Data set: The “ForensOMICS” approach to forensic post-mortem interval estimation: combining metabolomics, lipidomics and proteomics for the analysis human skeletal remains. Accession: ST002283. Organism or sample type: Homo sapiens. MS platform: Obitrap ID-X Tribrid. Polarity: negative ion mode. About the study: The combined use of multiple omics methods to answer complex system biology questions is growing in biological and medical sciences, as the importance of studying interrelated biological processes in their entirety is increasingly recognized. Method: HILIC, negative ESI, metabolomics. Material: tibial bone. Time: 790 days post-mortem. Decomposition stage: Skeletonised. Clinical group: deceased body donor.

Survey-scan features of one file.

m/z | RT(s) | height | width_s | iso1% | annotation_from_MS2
368.081 | 86 | 2.0e5 | 11 | 20 |
416.282 | 87 | 2.3e5 | 7 | 26 |
658.397 | 88 | 2.6e5 | 7 | 51 |
405.266 | 88 | 2.3e5 | 7 | 27 |
616.350 | 88 | 2.0e5 | 8 | 52 |
378.274 | 89 | 2.1e6 | 7 | 9 |
544.311 | 89 | 2.5e5 | 7 | 36 |
421.297 | 89 | 1.4e5 | 7 | - |
403.287 | 89 | 2.0e5 | 7 | 30 |
691.534 | 89 | 1.4e5 | 6 | 48 |
510.202 | 91 | 1.6e5 | 6 | 43 |
357.078 | 91 | 1.3e5 | 6 | - |
560.347 | 92 | 2.5e5 | 8 | - |
517.298 | 92 | 3.2e5 | 8 | - |
473.253 | 92 | 1.8e5 | 7 | 29 |
367.242 | 94 | 8.1e5 | 11 | 19 |
412.121 | 94 | 4.3e5 | 8 | - |
481.329 | 94 | 1.5e5 | 7 | 24 |
355.111 | 94 | 1.4e5 | 6 | - |
482.095 | 95 | 1.3e5 | 5 | - |
368.102 | 96 | 3.3e5 | 8 | 24 |
386.968 | 96 | 1.4e5 | 6 | - |
445.258 | 96 | 3.0e6 | 8 | 26 |
559.344 | 96 | 6.4e5 | 8 | - |
489.285 | 96 | 3.3e5 | 9 | 29 |
684.337 | 96 | 1.5e5 | 9 | 43 |
518.300 | 96 | 1.3e5 | 8 | - |
440.199 | 97 | 1.5e5 | 4 | - |
726.384 | 97 | 1.8e5 | 9 | - |
612.298 | 97 | 1.8e5 | 8 | 47 |
925.440 | 97 | 1.2e5 | 8 | - |
417.126 | 98 | 2.4e6 | 3 | 20 |
479.248 | 98 | 4.4e5 | 5 | 26 |
667.109 | 98 | 4.4e5 | 3 | 25 |
526.207 | 98 | 1.8e5 | 5 | - |
583.228 | 98 | 1.7e5 | 6 | - |
581.216 | 98 | 1.6e5 | 3 | - |
667.305 | 98 | 1.2e5 | 5 | - |
362.968 | 99 | 3.8e6 | 4 | 8 |
607.275 | 99 | 6.3e5 | 4 | 37 |
717.106 | 99 | 4.1e5 | 4 | 21 |
695.242 | 99 | 3.4e5 | 4 | 41 |
745.238 | 99 | 3.3e5 | 4 | 39 |
387.113 | 99 | 2.3e5 | 5 | - |
511.250 | 99 | 2.1e5 | 7 | - |
510.180 | 99 | 1.6e5 | 3 | - |
567.238 | 99 | 1.4e5 | 2 | - |
482.185 | 99 | 1.3e5 | 3 | - |
382.171 | 99 | 1.3e5 | 7 | - |
681.356 | 99 | 1.3e5 | 7 | - |
554.202 | 99 | 1.2e5 | 4 | - |
355.074 | 99 | 1.1e6 | 3 | 11 |
394.974 | 99 | 7.6e5 | 5 | - |
441.158 | 99 | 3.2e5 | 4 | - |
593.256 | 99 | 1.9e5 | 5 | - |
582.288 | 99 | 1.5e5 | 6 | - |
548.018 | 99 | 1.5e5 | 4 | - |
509.234 | 99 | 1.3e5 | 6 | - |
594.284 | 99 | 1.3e5 | 5 | - |
484.202 | 99 | 1.3e5 | 4 | - |
524.195 | 99 | 1.2e5 | 4 | - |
552.277 | 99 | 1.2e5 | 4 | - |
412.965 | 100 | 5.7e6 | 5 | 9 |
605.058 | 100 | 6.3e5 | 4 | 18 |
444.971 | 100 | 2.5e5 | 5 | - |
536.235 | 100 | 2.1e5 | 7 | - | C24H34N5O9-
598.015 | 100 | 1.8e5 | 4 | 23 |
370.172 | 100 | 1.4e5 | 7 | - |
527.245 | 100 | 1.3e5 | 5 | - |
541.261 | 100 | 1.2e5 | 5 | - |
368.975 | 100 | 2.3e6 | 5 | 7 |
655.054 | 100 | 1.0e6 | 3 | 17 |
396.187 | 100 | 2.8e5 | 7 | - |
635.307 | 100 | 2.7e5 | 3 | 40 |
373.171 | 100 | 2.6e5 | 7 | - |
467.224 | 100 | 2.4e5 | 5 | - |
497.235 | 100 | 2.4e5 | 5 | 20 |
363.142 | 100 | 2.0e5 | 5 | - |
518.224 | 100 | 2.0e5 | 7 | 31 |
381.263 | 100 | 1.8e5 | 6 | - |
705.051 | 100 | 1.6e5 | 3 | - |
469.240 | 100 | 1.5e5 | 7 | - |
426.197 | 100 | 1.5e5 | 8 | - |
412.182 | 100 | 1.5e5 | 7 | - |
470.224 | 100 | 1.5e5 | 7 | - |
509.271 | 100 | 1.4e5 | 11 | - |
456.208 | 100 | 1.3e5 | 7 | - |
354.127 | 100 | 1.3e5 | 3 | - |
368.192 | 100 | 1.2e5 | 8 | - |
462.961 | 101 | 1.1e6 | 5 | 13 |
410.203 | 101 | 2.7e5 | 7 | 20 |
398.203 | 101 | 2.5e5 | 9 | - |
418.971 | 101 | 2.4e5 | 5 | - |
424.218 | 101 | 2.1e5 | 8 | - |
497.271 | 101 | 1.9e5 | 8 | - |
355.161 | 101 | 1.9e5 | 8 | - |
654.107 | 101 | 1.9e5 | 3 | - |
380.975 | 101 | 1.8e5 | 4 | - |
525.266 | 101 | 1.8e5 | 9 | - |
490.229 | 101 | 1.4e5 | 7 | - |
